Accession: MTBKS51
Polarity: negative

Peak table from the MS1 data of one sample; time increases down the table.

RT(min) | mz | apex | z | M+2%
3.85 | 308.071 | 6.9e0 | - | -
3.86 | 893.131 | 1.3e1 | - | -
3.86 | 506.054 | 8.1e0 | - | -
3.88 | 183.018 | 1.3e1 | - | -
3.90 | 234.063 | 1.5e1 | - | -
3.90 | 332.000 | 1.3e1 | - | -
3.90 | 489.179 | 1.1e1 | - | -
3.92 | 528.052 | 1.5e1 | - | -
3.92 | 946.186 | 2.6e1 | - | -
3.92 | 784.153 | 1.5e1 | - | -
3.93 | 526.051 | 1.2e1 | - | -
3.94 | 711.099 | 2.1e1 | - | -
3.94 | 420.037 | 1.2e1 | - | -
3.94 | 290.987 | 1.0e1 | - | -
3.95 | 183.012 | 1.4e1 | - | -
3.95 | 579.976 | 1.2e1 | - | -
3.96 | 555.024 | 6.1e0 | - | -
3.97 | 195.067 | 2.9e1 | - | -
3.97 | 476.009 | 2.3e1 | - | -
3.97 | 740.224 | 1.1e1 | - | -
3.98 | 795.202 | 3.4e1 | - | -
3.98 | 531.034 | 2.7e1 | - | -
3.99 | 611.149 | 2.3e1 | - | -
3.99 | 308.078 | 1.8e1 | - | -
3.99 | 112.986 | 5.1e0 | - | -
4.00 | 810.124 | 2.3e1 | - | -
4.00 | 623.146 | 6.1e0 | - | -
4.01 | 836.374 | 3.1e1 | - | -
4.01 | 209.042 | 2.3e1 | - | -
4.01 | 717.289 | 5.1e0 | - | -
4.02 | 841.297 | 3.1e1 | - | -
4.02 | 668.189 | 1.9e1 | - | -
4.02 | 811.299 | 1.8e1 | - | -
4.02 | 828.305 | 1.8e1 | - | -
4.02 | 468.111 | 1.4e1 | - | -
4.03 | 205.122 | 2.7e1 | - | -
4.03 | 512.047 | 2.3e1 | - | -
4.03 | 113.025 | 1.3e1 | - | -
4.03 | 489.109 | 5.1e0 | - | -
4.03 | 352.103 | 3.6e1 | - | -
4.03 | 649.286 | 6.0e0 | - | -
4.04 | 973.360 | 2.3e1 | - | -
4.07 | 102.948 | 1.9e1 | - | -
4.08 | 447.055 | 2.4e1 | - | -
4.08 | 206.971 | 1.4e1 | - | -
4.09 | 118.936 | 5.1e0 | - | -
4.11 | 757.225 | 1.4e1 | - | -
4.12 | 146.938 | 8.1e0 | - | -
4.13 | 695.213 | 1.2e1 | - | -
4.14 | 173.870 | 6.8e0 | - | -
4.14 | 487.134 | 6.1e0 | - | -
4.15 | 102.952 | 1.9e1 | - | -
4.15 | 223.064 | 1.6e1 | - | -
4.15 | 879.169 | 4.1e0 | - | -
4.16 | 975.372 | 1.5e1 | - | -
4.16 | 183.017 | 1.5e1 | - | -
4.16 | 1343.319 | 1.3e1 | - | -
4.16 | 206.961 | 6.1e0 | - | -
4.19 | 660.129 | 2.1e1 | - | -
4.19 | 100.932 | 5.1e0 | - | -
4.20 | 424.981 | 2.1e1 | - | -
4.20 | 147.008 | 1.2e1 | - | -
4.21 | 718.022 | 3.5e1 | - | -
4.21 | 513.204 | 3.2e1 | - | -
4.21 | 378.979 | 3.2e1 | - | -
4.21 | 151.038 | 2.8e1 | - | -
4.21 | 423.967 | 2.2e1 | - | -
4.21 | 447.050 | 1.9e1 | - | -
4.21 | 121.028 | 1.9e1 | - | -
4.21 | 148.015 | 1.2e1 | - | -
4.21 | 473.948 | 4.1e0 | - | -
4.22 | 769.208 | 2.0e1 | - | -
4.22 | 195.068 | 4.1e0 | - | -
4.24 | 747.244 | 1.9e1 | - | -
4.24 | 115.919 | 9.1e0 | - | -
4.25 | 477.061 | 1.1e1 | - | -
4.26 | 518.162 | 2.8e1 | - | -
4.27 | 646.056 | 3.5e1 | - | -
4.27 | 447.065 | 2.3e1 | - | -
4.28 | 160.041 | 2.3e1 | - | -
4.28 | 217.864 | 5.1e0 | - | -
4.29 | 161.047 | 3.2e1 | - | -
4.29 | 113.025 | 1.8e1 | - | -
4.29 | 643.242 | 7.1e0 | - | -
4.30 | 101.023 | 3.0e1 | - | -
4.30 | 667.201 | 2.0e1 | - | -
4.30 | 695.051 | 8.1e0 | - | -
4.30 | 492.097 | 6.1e0 | - | -
4.31 | 662.208 | 2.6e1 | - | -
4.33 | 755.202 | 2.4e1 | - | -
4.33 | 623.167 | 1.9e1 | - | -
4.34 | 436.062 | 2.4e1 | - | -
4.34 | 519.157 | 1.1e1 | - | -
4.35 | 186.113 | 2.8e1 | - | -
4.35 | 777.260 | 2.0e1 | - | -
4.35 | 134.987 | 9.5e0 | - | -
4.36 | 146.939 | 1.4e1 | - | -
4.36 | 118.996 | 7.1e0 | - | -
4.38 | 633.251 | 1.3e1 | - | -
4.38 | 795.290 | 5.1e0 | - | -
